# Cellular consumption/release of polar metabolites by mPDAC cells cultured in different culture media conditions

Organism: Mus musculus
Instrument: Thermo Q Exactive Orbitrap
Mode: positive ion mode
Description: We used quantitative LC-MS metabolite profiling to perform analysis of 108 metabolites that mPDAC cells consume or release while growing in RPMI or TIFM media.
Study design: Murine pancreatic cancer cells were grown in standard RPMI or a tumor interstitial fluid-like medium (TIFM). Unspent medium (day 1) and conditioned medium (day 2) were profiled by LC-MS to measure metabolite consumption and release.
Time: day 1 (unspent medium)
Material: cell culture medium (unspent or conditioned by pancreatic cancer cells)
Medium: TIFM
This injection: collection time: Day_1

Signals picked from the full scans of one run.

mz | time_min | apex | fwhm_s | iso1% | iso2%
168.776 | 13.05 | 4.2e4 | 30 | - | -
384.584 | 13.05 | 4.1e4 | 31 | - | -
264.962 | 13.05 | 4.1e4 | 14 | - | -
121.901 | 13.05 | 4.0e4 | 11 | - | -
146.713 | 13.05 | 3.9e4 | 18 | - | -
161.097 | 13.07 | 1.2e5 | 42 | - | -
356.372 | 13.07 | 8.2e4 | 206 | - | -
234.186 | 13.07 | 7.6e4 | 48 | - | -
130.061 | 13.07 | 6.9e4 | 118 | - | -
294.207 | 13.07 | 6.5e4 | 28 | - | -
455.000 | 13.07 | 5.6e4 | 7 | - | -
283.166 | 13.07 | 5.4e4 | 47 | - | -
213.094 | 13.07 | 5.1e4 | 13 | - | -
311.233 | 13.07 | 5.0e4 | 17 | - | -
92.482 | 13.07 | 4.8e4 | 28 | - | -
753.792 | 13.07 | 4.5e4 | 18 | - | -
113.241 | 13.07 | 3.7e4 | 16 | - | -
205.904 | 13.07 | 3.6e4 | 12 | - | -
133.112 | 13.09 | 3.3e5 | 18 | - | -
211.075 | 13.09 | 1.4e5 | 22 | - | -
138.129 | 13.09 | 8.1e4 | 12 | - | -
184.109 | 13.09 | 5.2e4 | 28 | - | -
177.128 | 13.09 | 4.6e4 | 6 | - | -
158.174 | 13.09 | 4.0e4 | 7 | - | -
81.045 | 13.11 | 6.7e5 | 157 | - | -
180.045 | 13.11 | 8.8e4 | 94 | - | -
212.150 | 13.11 | 7.2e4 | 44 | - | -
102.128 | 13.11 | 7.0e4 | 7 | - | -
133.065 | 13.11 | 7.0e4 | 18 | - | -
212.165 | 13.11 | 6.1e4 | 37 | - | -
156.114 | 13.11 | 3.7e4 | 11 | - | -
133.114 | 13.13 | 2.7e5 | 12 | - | -
250.192 | 13.13 | 6.2e4 | 29 | - | -
85.051 | 13.13 | 5.4e4 | 28 | - | -
469.813 | 13.13 | 4.9e4 | 20 | - | -
216.124 | 13.13 | 4.3e4 | 39 | - | -
169.098 | 13.13 | 4.2e4 | 31 | - | -
287.221 | 13.13 | 3.7e4 | 7 | - | -
116.090 | 13.15 | 2.0e5 | 6 | - | -
133.085 | 13.15 | 1.6e5 | 22 | - | -
226.108 | 13.15 | 5.2e4 | 33 | - | -
149.060 | 13.15 | 4.8e4 | 25 | - | -
276.145 | 13.15 | 4.6e4 | 31 | - | -
170.137 | 13.15 | 3.9e4 | 6 | - | -
133.093 | 13.17 | 5.1e5 | 10 | - | -
278.249 | 13.17 | 4.6e4 | 27 | - | -
392.288 | 13.17 | 4.1e4 | 76 | - | -
201.113 | 13.17 | 4.0e4 | 30 | - | -
586.856 | 13.17 | 4.0e4 | 10 | - | -
310.202 | 13.17 | 3.7e4 | 39 | - | -
163.116 | 13.17 | 3.7e4 | 55 | - | -
298.220 | 13.19 | 1.5e5 | 22 | - | -
225.124 | 13.19 | 7.7e4 | 22 | - | -
103.087 | 13.19 | 5.1e4 | 53 | - | -
350.418 | 13.19 | 4.7e4 | 27 | - | -
419.317 | 13.19 | 4.2e4 | 77 | - | -
526.432 | 13.19 | 3.8e4 | 8 | - | -
220.926 | 13.21 | 5.9e4 | 57 | - | -
394.354 | 13.21 | 4.4e4 | 33 | - | -
460.132 | 13.21 | 4.3e4 | 10 | - | -
97.992 | 13.21 | 4.2e4 | 25 | - | -
324.179 | 13.21 | 3.7e4 | 11 | - | -
139.087 | 13.21 | 3.6e4 | 13 | - | -
172.153 | 13.23 | 6.5e4 | 76 | - | -
136.049 | 13.23 | 6.5e4 | 30 | - | -
189.135 | 13.23 | 5.3e4 | 16 | - | -
183.078 | 13.23 | 5.1e4 | 11 | - | -
275.278 | 13.23 | 4.4e4 | 17 | - | -
134.045 | 13.23 | 4.2e4 | 24 | - | -
212.081 | 13.23 | 3.9e4 | 13 | - | -
200.129 | 13.25 | 6.9e4 | 39 | - | -
103.956 | 13.25 | 4.7e4 | 18 | - | -
115.064 | 13.25 | 4.2e4 | 25 | - | -
186.113 | 13.25 | 4.2e4 | 73 | - | -
198.124 | 13.25 | 3.9e4 | 73 | - | -
94.053 | 13.25 | 3.7e4 | 51 | - | -
438.150 | 13.27 | 1.7e5 | 12 | - | -
149.024 | 13.27 | 6.9e4 | 52 | - | -
166.065 | 13.27 | 5.0e4 | 30 | - | -
96.045 | 13.27 | 4.2e4 | 13 | - | -
203.956 | 13.27 | 3.9e4 | 40 | - | -
192.160 | 13.27 | 3.9e4 | 42 | - | -
133.061 | 13.27 | 3.8e4 | 44 | - | -
141.079 | 13.27 | 3.8e4 | 17 | - | -
162.097 | 13.29 | 5.7e5 | 93 | - | -
144.102 | 13.29 | 3.3e5 | 22 | - | -
229.131 | 13.29 | 6.5e4 | 16 | - | -
388.343 | 13.29 | 5.4e4 | 12 | - | -
553.816 | 13.29 | 3.9e4 | 7 | - | -
142.948 | 13.31 | 1.3e5 | 62 | - | -
164.930 | 13.31 | 1.1e5 | 64 | - | -
164.113 | 13.31 | 5.7e4 | 22 | - | -
105.043 | 13.33 | 8.1e5 | 13 | - | -
157.081 | 13.33 | 1.7e5 | 77 | - | -
104.074 | 13.33 | 6.4e4 | 25 | - | -
482.168 | 13.33 | 5.1e4 | 12 | - | -
183.975 | 13.33 | 4.9e4 | 39 | - | -
196.159 | 13.35 | 2.5e5 | 19 | - | -
153.108 | 13.35 | 9.3e4 | 17 | - | -
144.604 | 13.35 | 4.7e4 | 22 | - | -
133.114 | 13.35 | 4.0e4 | 17 | - | -
122.081 | 13.35 | 4.0e4 | 19 | - | -
161.129 | 13.37 | 7.2e4 | 21 | - | -
180.087 | 13.37 | 5.2e4 | 81 | - | -
133.119 | 13.37 | 3.8e4 | 13 | - | -
168.152 | 13.39 | 1.6e5 | 16 | - | -
234.918 | 13.43 | 4.4e4 | 48 | - | -
264.175 | 13.43 | 3.8e4 | 15 | - | -
320.214 | 13.47 | 1.6e5 | 47 | - | -
322.911 | 13.47 | 7.7e4 | 89 | - | -
257.223 | 13.47 | 3.8e4 | 68 | - | -
133.093 | 13.53 | 1.2e5 | 11 | - | -
137.111 | 13.53 | 8.2e4 | 7 | - | -
176.092 | 13.55 | 6.3e4 | 51 | - | -
104.067 | 13.55 | 5.0e4 | 21 | - | -
302.148 | 13.59 | 9.3e4 | 35 | - | -
147.081 | 13.61 | 4.6e4 | 86 | - | -
137.111 | 13.65 | 7.4e4 | 12 | - | -
342.203 | 13.65 | 4.1e4 | 39 | - | -
250.192 | 13.65 | 3.8e4 | 58 | - | -
405.200 | 13.67 | 5.3e4 | 73 | - | -
262.125 | 13.69 | 6.8e4 | 28 | - | -
176.104 | 13.69 | 6.3e4 | 71 | - | -
164.137 | 13.69 | 3.7e4 | 58 | - | -
79.990 | 13.73 | 4.9e4 | 75 | - | -
360.324 | 13.75 | 4.0e4 | 64 | - | -
277.096 | 13.77 | 5.2e4 | 33 | - | -
250.179 | 13.79 | 4.6e4 | 57 | - | -
105.043 | 13.81 | 9.3e5 | 57 | 6 | -
375.939 | 13.81 | 5.1e4 | 65 | - | -
374.904 | 13.81 | 4.3e4 | 18 | - | -
261.122 | 13.84 | 4.6e5 | 45 | - | -
104.075 | 13.90 | 5.1e4 | 24 | - | -
147.106 | 13.94 | 1.7e5 | 10 | - | -
147.103 | 13.94 | 6.2e4 | 24 | - | -
182.118 | 13.94 | 4.1e4 | 74 | - | -
157.074 | 13.94 | 3.9e4 | 29 | - | -
246.134 | 13.94 | 3.8e4 | 64 | - | -
159.520 | 13.96 | 5.6e4 | 10 | - | -
107.992 | 13.96 | 3.6e4 | 24 | - | -
212.106 | 13.98 | 1.1e5 | 33 | - | -
212.104 | 13.98 | 8.2e4 | 16 | - | -
424.028 | 13.98 | 5.8e4 | 11 | - | -
276.120 | 13.98 | 5.5e4 | 33 | - | -
236.114 | 13.98 | 3.7e4 | 42 | - | -
337.172 | 14.00 | 5.5e4 | 19 | - | -
155.118 | 14.00 | 4.3e4 | 57 | - | -
424.002 | 14.00 | 4.1e4 | 35 | - | -
221.017 | 14.00 | 4.1e4 | 73 | - | -
662.500 | 14.00 | 3.9e4 | 11 | - | -
335.029 | 14.00 | 3.8e4 | 8 | - | -
147.095 | 14.02 | 1.0e5 | 5 | - | -
193.095 | 14.02 | 5.1e4 | 53 | - | -
130.072 | 14.02 | 4.3e4 | 18 | - | -
165.068 | 14.02 | 4.2e4 | 13 | - | -
130.101 | 14.02 | 3.9e4 | 16 | - | -
135.077 | 14.02 | 3.8e4 | 25 | - | -
147.137 | 14.02 | 3.6e4 | 17 | - | -
161.097 | 14.04 | 1.2e5 | 67 | - | -
130.092 | 14.04 | 1.1e5 | 16 | - | -
125.108 | 14.04 | 4.0e4 | 22 | - | -
191.077 | 14.06 | 3.8e5 | 18 | - | -
231.070 | 14.06 | 1.2e5 | 22 | - | -
191.103 | 14.06 | 6.3e4 | 21 | - | -
135.103 | 14.06 | 6.1e4 | 12 | - | -
153.139 | 14.06 | 5.1e4 | 12 | - | -
251.136 | 14.06 | 4.9e4 | 12 | - | -
250.052 | 14.06 | 4.8e4 | 29 | - | -
159.459 | 14.06 | 4.1e4 | 27 | - | -
129.103 | 14.08 | 8.8e5 | 19 | 6 | -
84.081 | 14.08 | 4.8e5 | 21 | - | -
169.095 | 14.08 | 2.0e5 | 16 | - | -
135.123 | 14.08 | 7.3e4 | 21 | - | -
212.128 | 14.08 | 6.7e4 | 31 | - | -
154.131 | 14.08 | 6.4e4 | 18 | - | -
225.091 | 14.08 | 4.7e4 | 22 | - | -
189.160 | 14.08 | 4.3e4 | 24 | - | -
278.249 | 14.08 | 4.3e4 | 28 | - | -
469.017 | 14.08 | 4.3e4 | 18 | - | -
865.329 | 14.08 | 4.0e4 | 7 | - | -
214.181 | 14.08 | 4.0e4 | 27 | - | -
234.078 | 14.10 | 5.4e5 | 25 | 8 | -
358.201 | 14.10 | 5.4e5 | 14 | 16 | 7
148.110 | 14.10 | 3.1e5 | 17 | - | -
212.085 | 14.10 | 1.0e5 | 29 | - | -
364.222 | 14.10 | 9.0e4 | 13 | - | -
119.082 | 14.10 | 4.4e4 | 17 | - | -
249.068 | 14.10 | 4.3e4 | 10 | - | -
275.278 | 14.10 | 4.2e4 | 57 | - | -
275.105 | 14.10 | 4.2e4 | 22 | - | -
167.716 | 14.10 | 3.8e4 | 18 | - | -
468.390 | 14.10 | 3.6e4 | 16 | - | -
147.107 | 14.12 | 3.0e5 | 17 | - | -
147.108 | 14.12 | 3.0e5 | 7 | - | -
152.130 | 14.12 | 2.8e5 | 19 | - | -
130.082 | 14.12 | 1.4e5 | 14 | - | -
214.100 | 14.12 | 1.2e5 | 25 | - | -
130.081 | 14.12 | 1.2e5 | 7 | - | -
147.097 | 14.12 | 9.7e4 | 13 | - | -
160.181 | 14.12 | 6.9e4 | 25 | - | -
